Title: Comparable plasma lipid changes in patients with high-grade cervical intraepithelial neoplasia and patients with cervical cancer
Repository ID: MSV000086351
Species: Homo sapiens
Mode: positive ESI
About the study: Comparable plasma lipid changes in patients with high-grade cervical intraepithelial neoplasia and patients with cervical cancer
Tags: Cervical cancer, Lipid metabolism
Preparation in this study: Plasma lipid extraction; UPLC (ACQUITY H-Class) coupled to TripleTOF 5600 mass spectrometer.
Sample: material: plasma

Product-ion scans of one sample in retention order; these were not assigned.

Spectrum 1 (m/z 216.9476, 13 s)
peak_mz <- c(98.977, 158.006, 158.014, 158.019, 172.939, 199.163)
intensity <- c(223, 500, 1000, 609, 109, 109)

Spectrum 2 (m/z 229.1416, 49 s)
peak_mz <- c(59.060, 229.141)
intensity <- c(27, 1000)

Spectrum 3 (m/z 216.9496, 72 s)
peak_mz <- c(57.071, 98.973, 111.116, 158.010, 158.019, 216.950)
intensity <- c(57, 178, 178, 1000, 408, 178)

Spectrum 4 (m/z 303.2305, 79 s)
peak_mz <- c(285.193, 285.971, 286.181, 286.193, 286.284, 303.226, 303.231)
intensity <- c(47, 47, 93, 93, 47, 668, 1000)

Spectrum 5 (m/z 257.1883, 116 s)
peak_mz <- c(59.065, 98.973, 196.916, 240.160, 257.186)
intensity <- c(645, 1000, 1000, 645, 1000)

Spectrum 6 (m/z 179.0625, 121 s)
peak_mz <- c(58.079, 59.069, 120.055, 120.063, 120.983, 133.062, 148.985, 161.053, 179.062)
intensity <- c(500, 500, 1000, 500, 500, 500, 500, 1000, 1000)

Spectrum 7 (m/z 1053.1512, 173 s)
peak_mz <- c(518.319, 995.706, 1022.112, 1022.126, 1022.424, 1022.672, 1053.137, 1053.156)
intensity <- c(158, 102, 158, 209, 102, 102, 1000, 684)

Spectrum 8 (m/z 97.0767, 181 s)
peak_mz <- c(56.052, 56.057, 56.063, 57.064, 60.987, 78.990, 79.054, 80.051, 97.073, 97.078, 97.080)
intensity <- c(44, 44, 44, 22, 22, 47, 22, 22, 665, 1000, 544)

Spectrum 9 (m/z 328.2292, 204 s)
peak_mz <- c(174.998, 251.998, 311.252, 328.228)
intensity <- c(103, 103, 211, 1000)

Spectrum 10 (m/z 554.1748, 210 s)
peak_mz <- c(223.063, 355.067, 371.093, 371.106, 371.114, 371.120, 537.140, 537.146, 554.176, 554.183)
intensity <- c(314, 211, 789, 737, 577, 211, 211, 211, 1000, 840)

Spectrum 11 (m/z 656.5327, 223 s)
peak_mz <- c(177.107, 639.518, 654.471, 656.526, 656.533)
intensity <- c(36, 110, 71, 1000, 929)

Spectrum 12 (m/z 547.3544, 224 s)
peak_mz <- c(246.149, 262.927, 341.269, 465.830, 484.975, 486.763, 486.906, 487.218, 488.210, 488.263, 524.390, 547.349, 547.358)
intensity <- c(44, 44, 44, 44, 44, 44, 44, 44, 44, 44, 89, 1000, 951)

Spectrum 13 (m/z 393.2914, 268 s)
peak_mz <- c(113.140, 149.018, 149.023, 149.027, 150.025, 151.029, 167.035, 167.040, 168.039, 169.038, 281.162, 393.289)
intensity <- c(93, 332, 192, 285, 332, 238, 145, 145, 238, 93, 145, 1000)

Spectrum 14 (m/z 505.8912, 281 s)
peak_mz <- c(89.058, 496.887, 497.360, 497.382, 497.394, 497.867, 505.885, 505.894)
intensity <- c(44, 89, 89, 365, 227, 89, 636, 1000)

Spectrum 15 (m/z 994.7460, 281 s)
peak_mz <- c(265.166, 760.889, 902.518, 905.845, 911.829, 912.440, 991.683, 994.742, 994.751)
intensity <- c(42, 42, 42, 42, 42, 42, 84, 870, 1000)

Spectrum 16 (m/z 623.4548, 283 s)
peak_mz <- c(59.060, 623.452, 623.462)
intensity <- c(98, 1000, 951)

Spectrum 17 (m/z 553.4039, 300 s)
peak_mz <- c(102.128, 104.102, 191.195, 238.112, 413.263, 417.984, 429.783, 434.087, 468.239, 487.365, 487.424, 491.942, 553.401, 553.411)
intensity <- c(39, 39, 39, 39, 39, 39, 39, 39, 39, 39, 39, 39, 606, 1000)

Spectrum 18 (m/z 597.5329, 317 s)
peak_mz <- c(59.060, 59.074, 475.881, 479.039, 491.445, 580.485, 580.499, 597.527, 597.537)
intensity <- c(89, 89, 89, 89, 89, 366, 277, 1000, 366)

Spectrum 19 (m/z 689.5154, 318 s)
peak_mz <- c(73.079, 627.846, 627.903, 628.030, 689.510, 689.521)
intensity <- c(42, 42, 42, 42, 862, 1000)

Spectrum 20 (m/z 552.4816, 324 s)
peak_mz <- c(133.082, 535.439, 535.446, 535.459, 535.472, 552.475, 552.485)
intensity <- c(34, 210, 141, 210, 141, 866, 1000)

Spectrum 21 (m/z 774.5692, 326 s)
peak_mz <- c(756.518, 756.529, 756.537, 756.545, 756.553, 756.561, 756.572, 774.559, 774.570)
intensity <- c(498, 696, 643, 647, 797, 749, 444, 1000, 850)

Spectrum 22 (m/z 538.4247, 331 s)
peak_mz <- c(281.042, 283.051, 505.097, 521.127, 538.424)
intensity <- c(131, 131, 131, 203, 1000)

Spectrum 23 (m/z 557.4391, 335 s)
peak_mz <- c(177.114, 548.884, 557.440, 557.447)
intensity <- c(48, 96, 1000, 856)

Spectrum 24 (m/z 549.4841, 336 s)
peak_mz <- c(540.890, 540.903, 541.396, 549.477, 549.483, 549.490)
intensity <- c(293, 236, 178, 822, 1000, 1000)

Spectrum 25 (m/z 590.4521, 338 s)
peak_mz <- c(200.103, 502.893, 528.885, 530.901, 532.328, 546.193, 546.755, 546.837, 573.392, 590.447, 590.457)
intensity <- c(29, 29, 29, 29, 29, 29, 29, 29, 58, 788, 1000)

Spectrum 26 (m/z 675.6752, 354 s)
peak_mz <- c(321.313, 338.337, 338.342, 338.347, 673.597, 675.666, 675.677)
intensity <- c(46, 1000, 864, 433, 44, 718, 906)

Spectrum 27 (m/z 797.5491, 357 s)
peak_mz <- c(185.073, 779.526, 779.534, 797.543, 797.551)
intensity <- c(36, 111, 147, 1000, 520)

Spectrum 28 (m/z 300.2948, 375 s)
peak_mz <- c(89.059, 133.085, 177.114, 214.953, 283.165, 283.170, 283.177, 283.253, 283.263, 283.268, 300.293, 300.298)
intensity <- c(98, 152, 98, 98, 500, 652, 1000, 49, 201, 98, 152, 250)

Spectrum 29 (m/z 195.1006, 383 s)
peak_mz <- c(82.061, 89.059, 89.062, 133.084, 151.095, 163.076, 177.088, 177.111)
intensity <- c(244, 756, 756, 1000, 488, 488, 488, 488)

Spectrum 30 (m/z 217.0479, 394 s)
peak_mz <- c(98.976, 111.119, 129.125, 155.069, 158.008, 158.012, 158.015, 158.019, 173.089, 199.165, 217.048)
intensity <- c(168, 109, 109, 109, 500, 1000, 668, 386, 109, 109, 331)

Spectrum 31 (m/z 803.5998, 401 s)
peak_mz <- c(184.077, 413.258, 785.538, 785.562, 785.577, 785.597, 785.605, 785.621, 803.591, 803.599, 803.611)
intensity <- c(62, 62, 126, 157, 252, 378, 188, 157, 579, 1000, 579)

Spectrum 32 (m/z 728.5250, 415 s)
peak_mz <- c(728.489, 728.501, 728.512, 728.524, 728.535, 728.547, 728.554, 728.566, 728.573, 728.585, 728.592, 728.604, 728.615, 728.798)
intensity <- c(189, 807, 709, 1000, 664, 627, 535, 525, 820, 728, 567, 613, 378, 46)

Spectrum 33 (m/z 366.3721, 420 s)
peak_mz <- c(86.097, 88.112, 88.118, 88.120, 149.144, 349.351, 366.373)
intensity <- c(92, 1000, 415, 314, 87, 135, 890)

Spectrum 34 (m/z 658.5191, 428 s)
peak_mz <- c(250.259, 497.360, 497.369, 497.379, 497.388, 497.398, 641.496, 658.519)
intensity <- c(57, 115, 351, 471, 236, 293, 178, 1000)

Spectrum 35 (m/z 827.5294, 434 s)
peak_mz <- c(809.571, 809.591, 827.523, 827.535)
intensity <- c(718, 578, 718, 1000)

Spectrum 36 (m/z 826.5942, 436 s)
peak_mz <- c(808.557, 808.569, 808.581, 808.597, 808.617, 826.587, 826.599)
intensity <- c(110, 163, 219, 110, 110, 1000, 631)

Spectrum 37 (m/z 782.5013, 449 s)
peak_mz <- c(720.499, 720.874, 782.500, 782.508)
intensity <- c(147, 147, 522, 1000)

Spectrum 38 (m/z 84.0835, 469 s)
peak_mz <- c(84.042, 84.080, 84.082, 84.085, 84.093)
intensity <- c(88, 737, 1000, 525, 175)

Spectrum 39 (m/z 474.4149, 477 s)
peak_mz <- c(59.065, 416.352, 416.366, 416.372, 474.412, 474.418)
intensity <- c(152, 402, 451, 500, 500, 1000)

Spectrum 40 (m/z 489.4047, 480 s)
peak_mz <- c(59.061, 59.067, 59.074, 94.080, 304.213, 323.182, 327.238, 360.887, 375.143, 392.335, 431.348, 472.397, 489.401, 489.410)
intensity <- c(223, 109, 54, 54, 54, 54, 54, 54, 54, 54, 54, 54, 1000, 668)

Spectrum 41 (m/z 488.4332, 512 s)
peak_mz <- c(59.063, 59.071, 430.366, 430.372, 430.378, 430.384, 430.402, 488.430, 488.436)
intensity <- c(118, 76, 389, 546, 664, 702, 233, 1000, 988)

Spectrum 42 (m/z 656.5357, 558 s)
peak_mz <- c(267.216, 337.259, 337.280, 621.468, 621.489, 639.318, 639.475, 639.486, 639.497, 656.526, 656.537)
intensity <- c(74, 74, 151, 74, 114, 74, 151, 225, 188, 1000, 771)

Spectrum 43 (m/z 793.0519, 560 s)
peak_mz <- c(780.548, 781.551, 782.535, 782.555, 782.562, 793.044, 793.052)
intensity <- c(332, 223, 223, 386, 946, 1000, 668)

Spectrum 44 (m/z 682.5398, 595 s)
peak_mz <- c(173.132, 311.232, 337.262, 337.285, 647.496, 665.495, 665.510, 665.528, 682.533, 682.541, 682.548)
intensity <- c(42, 84, 84, 130, 130, 84, 130, 130, 1000, 736, 691)

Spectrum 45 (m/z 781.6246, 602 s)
peak_mz <- c(754.635, 781.618, 781.629)
intensity <- c(152, 1000, 546)

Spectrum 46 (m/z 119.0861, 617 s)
peak_mz <- c(60.048, 60.072, 65.043, 75.099, 79.056, 87.097, 87.105, 91.050, 91.057, 91.060, 119.083, 119.086)
intensity <- c(54, 54, 54, 54, 54, 54, 109, 500, 332, 168, 609, 1000)

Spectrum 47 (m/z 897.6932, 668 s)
peak_mz <- c(810.572, 810.584, 810.604, 810.616, 810.624, 839.617, 839.629, 897.687, 897.700)
intensity <- c(543, 860, 591, 495, 765, 400, 400, 1000, 965)

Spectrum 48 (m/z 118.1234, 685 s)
peak_mz <- c(58.068, 58.076, 60.060, 60.065, 72.082, 76.039, 76.079, 86.095, 100.109, 101.120, 118.120, 118.125)
intensity <- c(65, 131, 65, 65, 203, 131, 65, 333, 131, 131, 1000, 1000)

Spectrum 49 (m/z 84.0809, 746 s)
peak_mz <- c(84.011, 84.079, 84.082, 84.085, 84.088)
intensity <- c(43, 632, 861, 1000, 450)

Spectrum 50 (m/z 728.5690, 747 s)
peak_mz <- c(59.061, 390.267, 728.568, 728.575)
intensity <- c(38, 76, 1000, 836)

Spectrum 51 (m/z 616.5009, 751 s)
peak_mz <- c(85.114, 170.092, 555.827, 556.360, 556.430, 556.993, 558.318, 558.899, 572.259, 573.178, 580.910, 616.497, 616.504)
intensity <- c(48, 48, 48, 48, 48, 48, 48, 48, 48, 48, 48, 845, 1000)

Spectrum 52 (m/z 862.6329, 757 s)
peak_mz <- c(758.892, 862.625, 862.634)
intensity <- c(61, 1000, 773)

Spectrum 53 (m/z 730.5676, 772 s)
peak_mz <- c(102.008, 461.280, 462.288, 468.341, 478.850, 589.555, 730.558, 730.569)
intensity <- c(57, 57, 57, 57, 57, 114, 1000, 828)

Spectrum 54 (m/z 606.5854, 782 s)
peak_mz <- c(299.256, 300.252, 300.271, 346.331, 347.344, 571.543, 571.557, 571.567, 589.548, 606.582)
intensity <- c(381, 231, 231, 306, 530, 530, 381, 530, 149, 1000)

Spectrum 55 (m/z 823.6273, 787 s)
peak_mz <- c(184.073, 812.676, 823.620, 823.632)
intensity <- c(43, 87, 583, 1000)

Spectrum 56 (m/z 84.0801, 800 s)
peak_mz <- c(84.044, 84.055, 84.077, 84.080, 84.084, 84.089)
intensity <- c(42, 84, 265, 908, 1000, 134)

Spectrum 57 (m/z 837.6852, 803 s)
peak_mz <- c(184.067, 837.676, 837.688)
intensity <- c(73, 1000, 595)

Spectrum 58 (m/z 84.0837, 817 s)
peak_mz <- c(84.053, 84.059, 84.080, 84.084, 84.088)
intensity <- c(40, 83, 786, 1000, 417)

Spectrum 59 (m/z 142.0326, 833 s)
peak_mz <- c(82.015, 82.995, 83.003, 93.872, 100.024, 100.895, 100.969, 100.980, 101.009, 124.022, 142.032)
intensity <- c(109, 109, 168, 54, 54, 54, 109, 109, 54, 277, 1000)

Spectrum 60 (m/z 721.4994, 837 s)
peak_mz <- c(59.061, 659.966, 721.496, 721.503)
intensity <- c(113, 56, 644, 1000)

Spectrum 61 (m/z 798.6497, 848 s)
peak_mz <- c(787.634, 787.646, 787.658, 787.674, 788.662, 798.640, 798.652, 798.660)
intensity <- c(290, 666, 544, 669, 206, 1000, 625, 791)

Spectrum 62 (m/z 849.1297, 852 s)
peak_mz <- c(828.713, 849.117, 849.129)
intensity <- c(437, 1000, 859)

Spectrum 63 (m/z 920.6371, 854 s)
peak_mz <- c(835.633, 920.630, 920.639)
intensity <- c(52, 883, 1000)

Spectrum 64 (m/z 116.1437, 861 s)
peak_mz <- c(72.082, 74.098, 116.143)
intensity <- c(7, 123, 1000)

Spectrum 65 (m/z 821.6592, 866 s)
peak_mz <- c(761.482, 821.655, 821.663, 821.671)
intensity <- c(74, 778, 619, 1000)

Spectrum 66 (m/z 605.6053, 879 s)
peak_mz <- c(59.064, 264.265, 587.600, 605.604, 605.611)
intensity <- c(38, 75, 75, 1000, 845)

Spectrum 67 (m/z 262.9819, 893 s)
peak_mz <- c(104.991, 104.994, 181.017, 245.231, 262.985)
intensity <- c(285, 332, 93, 93, 1000)

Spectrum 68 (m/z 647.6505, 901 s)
peak_mz <- c(265.272, 647.645, 647.652)
intensity <- c(91, 1000, 868)

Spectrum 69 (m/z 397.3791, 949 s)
peak_mz <- c(59.061, 161.128, 397.375, 397.381)
intensity <- c(49, 152, 603, 1000)

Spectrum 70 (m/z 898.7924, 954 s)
peak_mz <- c(898.672, 898.689, 898.698, 898.706, 898.723, 898.736, 898.757, 898.766, 898.782, 898.791, 898.799, 898.808, 898.829, 898.838)
intensity <- c(308, 258, 258, 308, 470, 520, 646, 642, 970, 702, 1000, 642, 273, 227)

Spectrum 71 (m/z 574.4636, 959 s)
peak_mz <- c(59.062, 574.462, 574.472)
intensity <- c(196, 1000, 957)

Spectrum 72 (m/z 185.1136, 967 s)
peak_mz <- c(84.077, 84.080, 84.084, 84.086, 142.963, 185.111, 185.115)
intensity <- c(98, 201, 201, 152, 98, 1000, 1000)

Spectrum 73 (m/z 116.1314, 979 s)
peak_mz <- c(72.083, 74.098)
intensity <- c(53, 1000)

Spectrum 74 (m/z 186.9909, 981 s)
peak_mz <- c(88.023, 104.992, 127.955, 145.093, 169.960, 169.966, 169.971, 186.993)
intensity <- c(89, 409, 271, 182, 409, 862, 680, 1000)

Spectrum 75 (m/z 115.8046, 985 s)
peak_mz <- c(72.081, 74.098)
intensity <- c(59, 1000)

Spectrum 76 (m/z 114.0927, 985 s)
peak_mz <- c(55.054, 57.941, 69.039, 69.080, 71.064, 72.046, 75.947, 79.064, 86.094, 96.086, 97.044, 114.089, 114.093)
intensity <- c(49, 49, 49, 49, 49, 49, 49, 49, 49, 49, 49, 704, 1000)

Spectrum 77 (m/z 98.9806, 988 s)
peak_mz <- c(51.898, 54.986, 54.996, 57.046, 57.057, 58.064, 58.072, 72.001, 80.975, 80.984, 98.977, 98.980, 98.983)
intensity <- c(52, 160, 103, 52, 52, 52, 103, 52, 52, 52, 1000, 423, 423)

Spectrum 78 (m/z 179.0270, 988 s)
peak_mz <- c(120.970, 120.973, 120.977, 120.983, 120.986, 137.995, 138.002, 148.987, 161.996, 162.001, 162.005, 179.027, 179.030)
intensity <- c(201, 337, 337, 234, 234, 271, 472, 135, 135, 201, 373, 931, 1000)

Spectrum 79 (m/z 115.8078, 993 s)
peak_mz <- c(72.084, 74.100)
intensity <- c(49, 1000)

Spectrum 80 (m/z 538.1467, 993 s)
peak_mz <- c(281.047, 283.042, 521.128, 538.143, 538.152)
intensity <- c(142, 142, 234, 665, 1000)

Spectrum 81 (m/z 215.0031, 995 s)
peak_mz <- c(59.062, 59.068, 156.937, 156.950, 157.024, 170.095, 173.095, 173.127, 215.001)
intensity <- c(200, 122, 78, 161, 78, 78, 161, 78, 1000)

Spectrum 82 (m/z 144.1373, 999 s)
peak_mz <- c(59.063, 60.042, 60.047, 84.997, 102.087, 102.089, 102.094, 102.097, 144.136, 144.140)
intensity <- c(103, 160, 211, 103, 263, 263, 263, 366, 788, 1000)

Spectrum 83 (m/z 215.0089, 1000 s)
peak_mz <- c(59.063, 127.110, 131.081, 156.950, 156.955, 173.134)
intensity <- c(1000, 282, 282, 282, 437, 282)

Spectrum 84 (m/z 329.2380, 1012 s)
peak_mz <- c(174.991, 176.994, 250.995, 251.004, 252.991, 252.996, 329.238)
intensity <- c(271, 138, 227, 227, 271, 227, 1000)

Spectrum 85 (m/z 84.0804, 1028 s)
peak_mz <- c(84.045, 84.055, 84.058, 84.081)
intensity <- c(88, 42, 88, 1000)

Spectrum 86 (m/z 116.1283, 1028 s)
peak_mz <- c(72.083, 74.098)
intensity <- c(63, 1000)

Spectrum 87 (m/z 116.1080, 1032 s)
peak_mz <- c(72.083, 74.098)
intensity <- c(54, 1000)

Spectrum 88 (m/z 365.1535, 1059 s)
peak_mz <- c(59.064, 263.017, 279.932, 365.148, 365.156)
intensity <- c(54, 109, 109, 723, 1000)

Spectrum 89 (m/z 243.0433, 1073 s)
peak_mz <- c(113.062, 124.972, 141.994, 143.962, 165.994, 183.017, 183.026, 184.985, 184.991, 243.043)
intensity <- c(108, 108, 213, 70, 322, 500, 608, 108, 248, 1000)

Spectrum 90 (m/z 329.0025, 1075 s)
peak_mz <- c(98.983, 98.986, 174.985, 174.989, 175.000, 176.991, 250.995, 250.999, 252.989, 252.993, 252.998, 253.005, 329.002)
intensity <- c(84, 125, 84, 168, 104, 104, 125, 145, 104, 168, 272, 272, 1000)

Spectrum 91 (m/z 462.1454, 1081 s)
peak_mz <- c(147.069, 341.014, 429.075, 429.084, 429.098, 445.093, 445.111, 445.117, 445.126, 462.139, 462.146, 462.152)
intensity <- c(89, 227, 227, 227, 182, 182, 453, 1000, 862, 725, 818, 773)

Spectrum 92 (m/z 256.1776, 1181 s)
peak_mz <- c(127.086, 133.085, 195.918, 196.075, 196.912, 196.922, 214.154, 239.140, 239.145, 239.151)
intensity <- c(222, 128, 85, 85, 171, 128, 222, 265, 1000, 701)

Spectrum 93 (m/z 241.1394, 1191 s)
peak_mz <- c(180.973, 180.979, 181.097, 185.131, 200.020, 241.142)
intensity <- c(417, 722, 278, 278, 417, 1000)
